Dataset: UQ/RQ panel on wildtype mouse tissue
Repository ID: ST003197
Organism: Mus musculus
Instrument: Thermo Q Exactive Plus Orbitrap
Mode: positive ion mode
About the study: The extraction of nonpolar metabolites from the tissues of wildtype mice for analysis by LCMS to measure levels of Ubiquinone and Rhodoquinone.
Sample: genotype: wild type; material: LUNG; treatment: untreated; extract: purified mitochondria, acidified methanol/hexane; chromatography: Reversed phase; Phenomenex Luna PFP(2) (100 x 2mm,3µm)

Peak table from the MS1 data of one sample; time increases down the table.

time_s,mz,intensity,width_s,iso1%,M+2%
315,860.740,2.6e4,16,47,-
315,662.645,2.3e4,10,-,-
315,850.772,1.8e4,10,-,-
315,764.719,1.8e4,6,-,-
315,778.738,1.6e4,4,-,-
315,792.581,1.6e4,11,-,-
315,646.619,1.6e4,13,-,-
315,720.680,1.3e4,4,-,-
315,828.699,1.2e4,9,-,-
315,794.700,3.9e4,6,66,-
315,937.739,3.4e4,10,67,-
315,891.691,2.3e4,11,-,-
315,848.784,2.3e4,3,-,-
315,898.767,2.2e4,8,85,-
315,774.605,2.1e4,3,-,-
315,789.612,1.9e4,6,-,-
315,806.760,1.9e4,9,-,-
315,864.761,1.8e4,5,-,-
315,927.717,1.7e4,5,-,-
315,619.429,1.4e4,9,-,-
315,791.542,1.3e4,6,-,-
315,953.745,1.3e4,6,-,-
316,768.675,3.5e4,7,-,-
316,880.778,2.6e4,4,-,-
316,902.698,1.5e4,8,-,-
316,942.759,3.2e4,13,93,-
316,885.716,3.2e4,15,-,-
316,880.769,2.8e4,9,-,-
316,918.724,2.3e4,5,-,-
316,623.624,1.7e4,4,-,-
316,833.604,1.3e4,2,-,-
317,874.792,2.1e4,22,-,-
317,910.721,2.0e4,10,-,-
317,925.762,2.0e4,14,83,-
317,866.702,1.8e4,8,-,-
317,949.693,1.8e4,7,-,-
317,607.385,1.7e4,5,-,-
317,812.708,1.5e4,5,-,-
317,767.535,1.5e4,5,-,-
317,811.707,1.3e4,16,-,-
317,811.560,1.2e4,12,-,-
318,943.741,2.8e4,9,-,-
318,796.543,2.7e4,13,-,-
318,813.697,2.1e4,6,-,-
318,872.761,2.1e4,12,-,-
318,702.660,2.0e4,4,-,-
318,881.786,1.9e4,12,-,-
318,731.498,1.9e4,7,-,-
318,849.279,1.8e4,4,-,-
318,972.759,1.8e4,12,-,-
318,848.276,1.8e4,4,-,-
318,643.363,1.7e4,6,-,-
318,842.712,1.7e4,7,-,-
318,850.266,1.7e4,4,57,-
318,703.663,1.7e4,7,-,-
318,971.773,1.6e4,4,-,-
318,940.793,1.4e4,6,-,-
318,955.780,1.4e4,12,-,-
318,854.584,1.3e4,33,-,-
318,954.790,1.2e4,9,-,-
318,678.680,3.4e4,6,49,-
318,642.510,3.0e4,130,-,-
318,634.629,2.5e4,7,37,-
318,659.615,2.1e4,12,54,-
318,656.621,2.0e4,5,-,-
318,876.819,1.8e4,10,-,-
318,900.780,1.7e4,14,-,-
318,601.580,1.3e4,5,-,-
318,928.757,1.3e4,5,-,-
318,707.484,1.2e4,15,-,-
319,658.614,2.6e4,6,-,-
319,793.598,2.3e4,5,-,-
319,838.754,1.9e4,7,-,-
319,750.710,1.9e4,24,-,-
319,840.707,1.8e4,24,-,-
319,939.293,1.4e4,3,72,-
319,938.288,1.3e4,4,-,-
319,649.629,1.3e4,8,-,-
320,751.530,2.1e4,24,-,-
320,924.776,2.0e4,7,-,-
320,787.639,1.8e4,4,-,-
320,735.542,1.3e4,10,-,-
320,814.681,3.2e4,8,-,-
320,680.655,3.2e4,17,-,-
320,815.697,1.9e4,5,-,-
320,808.719,1.8e4,10,-,-
320,994.798,1.3e4,3,-,-
321,716.552,3.3e4,272,-,-
321,734.702,1.8e4,19,-,-
321,819.612,1.7e4,8,60,-
321,798.696,1.6e4,6,-,-
321,677.486,1.5e4,14,-,-
321,661.629,1.4e4,7,-,-
321,938.758,1.4e4,9,-,-
321,612.508,1.4e4,9,-,-
321,737.659,1.3e4,4,-,-
321,622.618,1.2e4,11,-,-
321,632.542,3.3e4,6,-,-
321,835.572,2.4e4,14,-,-
321,687.408,2.0e4,14,-,-
